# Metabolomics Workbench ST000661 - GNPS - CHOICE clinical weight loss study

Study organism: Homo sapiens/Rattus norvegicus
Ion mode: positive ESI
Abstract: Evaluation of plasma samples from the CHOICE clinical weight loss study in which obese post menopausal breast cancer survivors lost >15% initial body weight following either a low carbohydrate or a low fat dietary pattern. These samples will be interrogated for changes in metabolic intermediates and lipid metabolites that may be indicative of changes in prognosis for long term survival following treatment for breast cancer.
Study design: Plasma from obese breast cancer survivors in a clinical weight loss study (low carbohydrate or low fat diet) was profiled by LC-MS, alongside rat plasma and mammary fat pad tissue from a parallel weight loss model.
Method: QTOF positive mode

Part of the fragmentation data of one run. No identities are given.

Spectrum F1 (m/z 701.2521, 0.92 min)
data = [(116.9691,7),(195.0362,67),(451.1694,7),(645.1958,15),(701.2578,100)]

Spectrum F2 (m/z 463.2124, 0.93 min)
data = [(59.0614,4),(59.0727,11),(183.1295,2),(195.0387,11),(463.2169,100)]

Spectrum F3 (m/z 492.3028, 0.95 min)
data = [(104.1063,7),(184.0725,34),(195.0383,8),(197.1275,1),(214.9549,5),(390.9649,10),(390.9790,20),(390.9968,3),(394.0904,2),(451.1599,2),(474.2967,9),(475.2290,18),(492.3043,100)]

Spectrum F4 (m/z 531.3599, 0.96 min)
data = [(289.1711,15),(307.1805,4),(337.2031,14),(337.2447,7),(411.1899,5),(474.1492,5),(475.1483,55),(513.3535,6),(531.3666,100)]

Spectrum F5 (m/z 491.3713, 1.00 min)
data = [(195.0357,22),(285.2505,23),(432.2224,36),(473.3540,20),(473.3801,5),(491.3671,100)]

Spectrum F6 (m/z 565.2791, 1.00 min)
data = [(116.9686,5),(195.0371,32),(268.9504,4),(310.9976,6),(329.0073,17),(353.0451,3),(371.0544,100),(565.2800,13)]

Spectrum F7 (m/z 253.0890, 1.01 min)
data = [(59.0638,36),(114.9523,4),(116.9690,75),(134.9797,5),(195.0364,100),(253.0900,13)]

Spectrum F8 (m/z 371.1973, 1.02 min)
data = [(114.9613,3),(116.9692,49),(134.9786,5),(175.0180,13),(184.8584,4),(195.0362,100),(231.0888,5),(252.9504,3),(268.9516,18),(294.9991,3),(310.9945,13),(315.1385,22),(329.0025,38),(353.0420,8),(371.2000,32)]

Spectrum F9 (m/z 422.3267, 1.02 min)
data = [(81.0736,3),(85.0308,8),(175.0203,12),(175.0357,4),(195.0388,7),(227.0505,5),(279.2371,3),(293.0369,19),(349.0944,95),(349.1166,8),(363.2511,17),(387.2893,8),(405.1573,83),(405.1935,8),(422.3279,100)]

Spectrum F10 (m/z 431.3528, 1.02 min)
data = [(116.9698,21),(134.9807,7),(195.0360,67),(237.0827,100),(413.3384,6),(431.3571,5)]

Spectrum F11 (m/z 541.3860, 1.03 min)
data = [(104.1089,10),(146.9819,6),(195.0388,17),(196.0419,4),(419.3246,9),(425.1049,9),(481.1360,5),(481.1545,29),(481.1791,38),(481.3266,9),(482.2333,79),(482.2710,5),(541.3800,100)]

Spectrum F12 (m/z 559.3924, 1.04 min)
data = [(195.0349,10),(365.1368,100),(437.2021,4),(489.1086,4),(499.1898,12),(503.1563,85),(541.1989,4),(559.3929,92)]

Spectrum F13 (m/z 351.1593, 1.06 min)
data = [(133.0276,7),(193.0643,47),(195.0368,10),(203.0868,4),(207.0826,4),(221.0992,11),(231.0786,7),(231.0858,5),(232.9839,5),(233.0620,26),(249.0883,7),(259.0792,31),(277.0852,100),(295.0912,10),(351.1549,14)]

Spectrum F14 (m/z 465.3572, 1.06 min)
data = [(195.0378,48),(217.0125,5),(281.2243,17),(331.2629,12),(411.3206,31),(424.1413,32),(424.1727,7),(429.3371,50),(447.3441,80),(465.3511,100)]

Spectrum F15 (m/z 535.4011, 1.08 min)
data = [(87.0472,1),(116.9711,5),(185.0780,1),(195.0383,12),(241.1971,5),(256.9547,2),(323.2034,6),(347.2208,2),(373.2726,6),(391.2867,6),(403.3530,4),(414.9342,4),(414.9522,4),(414.9744,4),(475.2527,12),(481.3718,7),(499.3745,12),(518.2351,7),(535.3965,100)]

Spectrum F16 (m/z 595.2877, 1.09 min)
data = [(59.0624,6),(162.9458,2),(301.1484,4),(365.0389,4),(401.1942,66),(401.2180,6),(490.9029,6),(493.9204,6),(534.9431,4),(551.1104,3),(577.2615,5),(595.2822,100)]

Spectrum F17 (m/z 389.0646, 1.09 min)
data = [(116.9684,38),(134.9786,5),(195.0356,100),(371.0554,15),(389.0663,4)]

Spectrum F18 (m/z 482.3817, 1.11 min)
data = [(184.0728,100),(195.0375,15),(279.2275,12),(401.3411,29),(425.1129,30),(426.1205,22),(429.3339,11),(447.3626,23),(465.1404,16)]

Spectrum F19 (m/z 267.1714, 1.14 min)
data = [(57.0722,3),(80.9780,7),(98.9857,100),(155.0479,19),(166.0775,8),(211.1160,4),(249.1671,15),(267.1724,42)]

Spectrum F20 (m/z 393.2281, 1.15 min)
data = [(59.0636,7),(69.0713,4),(149.0238,99),(195.0357,3),(217.0185,10),(217.0273,21),(261.1434,4),(275.1716,16),(357.2888,27),(376.2604,100),(376.2926,27)]

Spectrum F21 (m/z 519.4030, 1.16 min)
data = [(86.1002,25),(104.1094,20),(105.1133,4),(166.0730,9),(166.0875,5),(184.0728,100),(185.0782,23),(325.2238,13),(336.2622,7),(337.0205,7),(449.1426,8),(449.1576,12),(483.3792,12),(501.3185,32),(501.3560,8),(501.3961,6),(519.3989,31)]

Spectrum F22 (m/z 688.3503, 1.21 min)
data = [(104.1080,3),(184.0737,10),(476.3157,15),(494.3242,100),(688.3495,13)]

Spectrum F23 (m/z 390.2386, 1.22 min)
data = [(116.9688,46),(117.9718,20),(134.9791,9),(152.9908,3),(195.0361,100),(196.0396,97),(306.1819,4),(329.0089,4),(372.0561,37),(390.2373,24)]

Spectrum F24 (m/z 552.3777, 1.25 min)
data = [(104.1072,6),(184.0722,23),(476.3138,8),(494.3227,100),(517.3904,5),(552.3762,13)]

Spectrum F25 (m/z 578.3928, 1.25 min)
data = [(104.1094,5),(184.0737,45),(479.1780,4),(502.3331,4),(520.3401,100),(520.3758,4)]

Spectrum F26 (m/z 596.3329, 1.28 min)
data = [(104.1084,3),(125.0024,2),(132.0479,2),(184.0739,50),(244.0361,2),(259.0090,3),(319.1945,3),(550.1774,3),(553.1775,2),(555.3212,5),(558.2946,2),(573.4030,2),(594.4628,3),(596.3352,100)]

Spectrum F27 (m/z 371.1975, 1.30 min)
data = [(57.0718,1),(83.0504,2),(116.9677,13),(116.9889,1),(147.0857,2),(147.1130,2),(152.9860,2),(159.0197,20),(183.0452,2),(184.8497,3),(195.0372,38),(196.0438,1),(215.0803,9),(232.9840,2),(237.0864,2),(266.9934,2),(267.0141,2),(268.9497,6),(293.0053,4),(310.9966,4),(328.9935,2),(329.0131,5),(353.0476,1),(371.2004,100)]

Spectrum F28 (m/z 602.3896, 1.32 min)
data = [(104.1083,4),(184.0723,12),(526.3311,5),(544.3395,100),(602.3896,8)]

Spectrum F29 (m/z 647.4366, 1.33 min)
data = [(104.1075,25),(162.9549,2),(319.2003,2),(343.1979,1),(502.2522,4),(542.3307,3),(550.2982,4),(558.2767,10),(590.3221,1),(629.2764,7),(630.2734,4),(647.4388,100)]

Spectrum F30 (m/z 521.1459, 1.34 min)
data = [(86.0963,6),(104.1085,13),(125.0001,9),(166.0603,3),(184.0738,100),(185.0758,15),(185.0917,4),(258.1079,8),(337.2765,5),(338.2785,5),(444.2593,3),(502.3294,35),(503.3351,31)]

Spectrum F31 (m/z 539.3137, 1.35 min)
data = [(60.0877,1),(72.0833,1),(86.1008,2),(104.1085,13),(104.1204,2),(162.9494,3),(181.0253,1),(184.0724,4),(240.1041,1),(260.9282,1),(319.1956,6),(337.2687,11),(439.1973,5),(443.2552,1),(455.1953,6),(473.2049,4),(502.2734,5),(502.3272,21),(509.7833,6),(539.3136,100)]

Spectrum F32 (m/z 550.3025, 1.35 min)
data = [(86.1028,13),(104.1069,21),(184.0752,30),(185.0741,5),(186.0810,33),(319.1969,28),(393.0748,21),(491.2802,19),(498.7494,8),(550.3044,100)]

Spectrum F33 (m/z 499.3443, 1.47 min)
data = [(86.0970,2),(124.9964,7),(127.0041,2),(184.0723,35),(185.0778,33),(186.0778,33),(187.0822,9),(187.0973,2),(481.3468,11),(496.3449,6),(499.3472,100)]

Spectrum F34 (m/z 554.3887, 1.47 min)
data = [(184.0738,57),(496.3416,100),(554.3925,11)]

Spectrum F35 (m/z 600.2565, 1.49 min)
data = [(59.0633,23),(104.1101,1),(240.1068,1),(402.7211,2),(459.2494,3),(559.1659,14),(598.3586,1),(600.2583,100)]

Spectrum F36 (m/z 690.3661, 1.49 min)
data = [(184.0734,33),(478.3285,3),(496.3395,100),(690.3682,18)]

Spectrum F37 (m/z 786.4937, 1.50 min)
data = [(104.1074,3),(184.0714,2),(195.0332,1),(247.1656,1),(313.2699,2),(478.3341,2),(496.3386,5),(502.2479,2),(515.3203,3),(515.3367,2),(515.8149,8),(515.8397,2),(518.3233,2),(518.3481,1),(534.3069,2),(558.2627,1),(558.2851,4),(592.3354,11),(659.2811,2),(670.1351,1),(685.2773,2),(726.2686,2),(726.3864,2),(784.0076,2),(786.4927,100)]

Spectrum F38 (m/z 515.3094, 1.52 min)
data = [(104.1079,11),(162.9498,1),(181.0153,3),(181.0258,1),(184.0761,3),(237.0858,7),(240.0983,10),(295.1986,5),(313.2761,15),(394.9628,1),(431.1812,7),(455.1534,6),(478.3310,3),(485.7795,3),(515.3170,100)]

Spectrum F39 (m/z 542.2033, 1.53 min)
data = [(57.0724,3),(147.1151,6),(161.9933,1),(162.9435,2),(190.0471,1),(215.1450,9),(223.0522,17),(241.0630,5),(279.1200,5),(297.1480,3),(308.0092,8),(354.0476,6),(384.0375,6),(483.2660,2),(486.1503,28),(542.2060,100)]

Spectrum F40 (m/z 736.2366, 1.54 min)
data = [(116.9698,9),(195.0363,100),(515.3096,8),(515.8156,16),(542.1118,8),(559.2967,4),(736.2426,79)]
